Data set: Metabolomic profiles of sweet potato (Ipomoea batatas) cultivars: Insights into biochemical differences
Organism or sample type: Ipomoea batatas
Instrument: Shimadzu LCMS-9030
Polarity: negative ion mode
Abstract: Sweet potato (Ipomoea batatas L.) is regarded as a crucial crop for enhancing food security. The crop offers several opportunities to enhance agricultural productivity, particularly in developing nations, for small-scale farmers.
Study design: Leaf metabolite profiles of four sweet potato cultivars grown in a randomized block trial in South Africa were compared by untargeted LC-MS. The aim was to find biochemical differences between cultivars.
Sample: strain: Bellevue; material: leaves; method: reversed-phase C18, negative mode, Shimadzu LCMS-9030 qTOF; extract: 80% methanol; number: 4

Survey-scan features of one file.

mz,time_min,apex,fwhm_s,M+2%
543.3184,4.74,1.2e3,6,-
557.1712,4.75,2.1e3,6,-
671.2692,4.76,1.3e3,14,-
480.2096,4.76,2.4e3,8,-
312.9993,4.76,1.6e3,2,-
481.2060,4.76,1.3e3,7,-
575.2147,4.76,1.1e3,6,-
501.1883,4.76,1.0e3,10,-
871.4209,4.76,8.6e2,3,-
727.2297,4.77,2.7e3,8,-
537.2841,4.77,1.6e3,6,-
547.3132,4.77,1.2e3,5,-
208.1424,4.78,1.0e3,5,-
501.3085,4.78,1.0e3,5,-
669.2546,4.78,2.2e3,14,-
728.2326,4.78,1.1e3,9,-
741.3573,4.78,1.6e3,5,-
731.3279,4.79,1.4e3,6,-
313.0057,4.79,1.3e3,2,-
737.2450,4.79,8.6e2,13,-
661.2477,4.79,1.0e3,6,-
577.2871,4.80,8.6e2,2,-
785.3832,4.81,1.6e3,6,-
571.4013,4.81,1.1e3,6,-
733.3675,4.81,1.1e3,6,-
689.3769,4.81,8.9e2,5,-
489.2136,4.81,8.2e2,5,-
775.3546,4.81,1.2e3,6,-
579.2598,4.81,1.1e3,9,-
447.2583,4.82,9.1e2,6,-
563.2790,4.82,1.0e3,5,-
489.2703,4.83,1.4e3,6,-
609.2600,4.83,1.0e3,4,-
641.2295,4.84,1.0e3,10,-
537.1028,4.84,2.4e3,51,-
539.2150,4.85,1.1e3,4,-
583.2728,4.85,9.9e2,7,-
522.2487,4.85,1.3e3,7,-
516.2227,4.86,1.4e3,5,-
581.2725,4.86,1.7e3,12,-
538.2356,4.86,2.2e3,5,-
591.3032,4.86,2.0e3,10,-
239.1290,4.87,1.5e3,4,-
598.2801,4.87,9.6e2,5,-
545.2979,4.87,9.2e2,12,-
871.4211,4.87,1.1e3,6,-
287.2231,4.87,1.1e3,6,-
395.0096,4.87,1.1e3,4,-
361.1640,4.88,2.8e3,5,-
221.1548,4.88,1.3e3,5,-
223.1105,4.88,1.2e3,7,-
538.1059,4.89,8.4e2,14,-
321.1382,4.90,2.3e3,6,-
589.2883,4.90,1.3e3,7,-
236.1055,4.90,2.4e3,5,-
413.1957,4.90,1.3e3,7,-
395.0152,4.91,1.3e3,1,-
493.2128,4.91,8.6e2,6,-
663.2682,4.93,9.4e2,7,-
311.1870,4.96,1.8e3,4,-
453.2272,4.97,9.0e2,3,-
505.2661,4.97,9.7e2,6,-
621.2156,4.98,1.9e3,6,-
395.0092,4.98,1.1e3,19,-
194.0824,4.98,1.0e3,6,-
543.1991,4.98,8.9e2,7,-
509.2377,4.99,2.2e3,6,-
971.4891,4.99,1.7e3,5,-
463.2557,4.99,1.1e3,6,-
565.2713,4.99,9.1e2,7,-
993.4705,4.99,1.2e3,4,-
585.1658,4.99,8.7e2,5,-
567.2219,4.99,8.4e2,5,-
583.2174,4.99,2.6e3,5,-
689.2030,4.99,8.3e2,5,-
584.2208,5.01,8.6e2,5,-
487.3917,5.02,3.1e3,3,-
441.2504,5.02,1.5e3,5,-
727.3332,5.03,9.7e2,13,-
487.3817,5.04,1.5e3,2,-
727.2398,5.04,8.7e2,4,-
341.2337,5.05,1.0e3,10,-
435.2165,5.05,3.1e3,7,41
573.3291,5.10,1.3e3,6,-
649.2792,5.13,1.1e3,6,-
595.3345,5.13,1.1e3,3,-
571.3131,5.14,8.5e2,10,-
737.3622,5.14,2.4e3,11,-
604.2853,5.15,1.5e3,5,-
669.2554,5.15,1.0e3,6,-
738.3658,5.15,9.3e2,11,-
691.3564,5.16,1.2e3,10,-
449.1745,5.16,1.1e3,5,-
251.1653,5.19,1.9e3,5,-
459.2035,5.19,1.1e3,5,-
477.2240,5.21,9.9e2,5,-
112.9853,5.22,8.3e2,14,-
522.2803,5.22,1.9e3,5,-
594.1353,5.23,8.1e2,6,-
593.1324,5.25,2.4e3,6,-
523.2917,5.25,1.8e3,4,-
565.2792,5.28,1.6e3,6,-
561.2725,5.28,2.4e3,5,-
549.1050,5.28,2.3e3,5,-
305.1761,5.29,1.0e3,4,-
661.2818,5.29,8.3e2,4,-
653.4432,5.30,1.1e3,5,-
562.2133,5.30,1.3e3,6,-
749.4188,5.31,1.1e3,6,-
573.3295,5.33,1.3e3,5,-
253.1033,5.34,9.1e2,6,-
629.1979,5.35,9.3e2,10,-
493.3624,5.36,1.5e3,2,-
431.1848,5.36,1.2e3,5,-
593.2649,5.37,2.7e3,11,-
471.2603,5.38,8.6e2,7,-
661.2610,5.39,1.0e3,2,-
459.2041,5.39,8.2e2,5,-
575.3088,5.40,3.0e3,13,-
529.3031,5.40,1.1e3,12,-
310.2109,5.41,1.6e3,5,-
377.1955,5.41,1.2e3,6,-
307.1918,5.42,9.0e2,5,-
469.2222,5.47,1.0e3,5,-
360.2763,5.48,1.1e3,4,-
450.2587,5.50,1.3e3,4,-
505.2816,5.51,1.2e3,4,-
387.2863,5.51,8.5e2,6,-
429.2498,5.56,8.8e2,9,-
471.2608,5.58,9.8e2,7,-
693.3353,5.61,1.4e3,4,-
233.1547,5.67,1.4e3,6,-
360.2759,5.67,1.0e3,5,-
651.2470,5.68,1.2e3,5,-
463.2016,5.68,1.6e3,6,-
311.2233,5.69,9.7e2,7,-
126.9047,5.71,1.3e3,80,-
291.1967,5.72,1.4e3,6,-
471.2611,5.75,2.3e3,5,-
693.3353,5.75,1.3e3,5,-
429.2502,5.75,9.5e2,5,-
578.3109,5.76,8.5e2,8,-
221.1547,5.77,1.2e3,5,-
432.2483,5.77,9.3e2,5,-
431.2446,5.78,2.7e3,5,-
433.2600,5.80,1.4e3,5,-
577.3604,5.82,8.5e2,5,-
461.2320,5.84,1.8e3,13,-
315.2544,5.90,1.4e3,5,-
707.3518,5.92,2.0e3,6,-
277.1449,5.92,1.0e3,6,-
695.3504,5.93,1.4e3,5,-
353.1784,5.93,9.2e2,13,-
269.1314,5.96,1.0e3,9,-
673.2168,5.99,2.0e3,5,31
429.1874,6.01,1.1e3,3,-
719.2229,6.01,1.0e3,5,-
361.2002,6.02,2.9e3,5,-
741.1487,6.02,1.2e3,6,-
291.1968,6.02,2.0e3,6,-
531.2821,6.03,1.4e3,6,-
362.2035,6.03,9.1e2,5,-
707.3510,6.03,2.1e3,6,-
393.1375,6.03,9.7e2,5,-
462.2585,6.04,2.3e3,6,-
708.3551,6.05,9.0e2,6,-
709.3239,6.05,8.4e2,4,-
494.2852,6.05,2.4e3,5,-
549.2383,6.06,9.7e2,8,-
695.3510,6.07,1.3e3,6,-
529.2484,6.07,1.5e3,4,-
250.1450,6.08,2.4e3,5,-
117.9283,6.11,9.7e2,8,-
571.2581,6.11,8.4e2,6,-
315.2543,6.12,1.2e3,6,-
627.2118,6.13,1.5e3,5,-
263.1652,6.13,9.8e2,5,-
341.1796,6.14,8.8e2,4,-
132.9230,6.14,8.4e2,13,-
685.4828,6.16,1.1e3,9,-
883.4193,6.16,9.6e2,4,-
545.2976,6.17,1.6e3,3,-
461.2323,6.17,1.2e3,4,-
547.2687,6.18,1.1e3,3,-
819.1837,6.19,1.0e3,4,-
722.2203,6.19,1.1e3,1,-
676.5510,6.19,1.1e3,5,-
733.2388,6.19,9.8e2,6,-
721.7659,6.20,2.5e3,1,-
808.4563,6.20,1.8e3,2,-
793.4547,6.20,1.0e3,2,-
723.7494,6.20,2.6e3,1,-
775.3456,6.20,1.2e3,8,-
724.1030,6.20,1.1e3,5,-
724.1323,6.20,9.7e2,3,-
725.4568,6.20,8.4e2,4,-
723.0025,6.21,3.4e3,5,-
757.3434,6.21,3.4e3,15,-
807.4954,6.21,1.7e3,3,-
676.2822,6.21,1.4e3,2,-
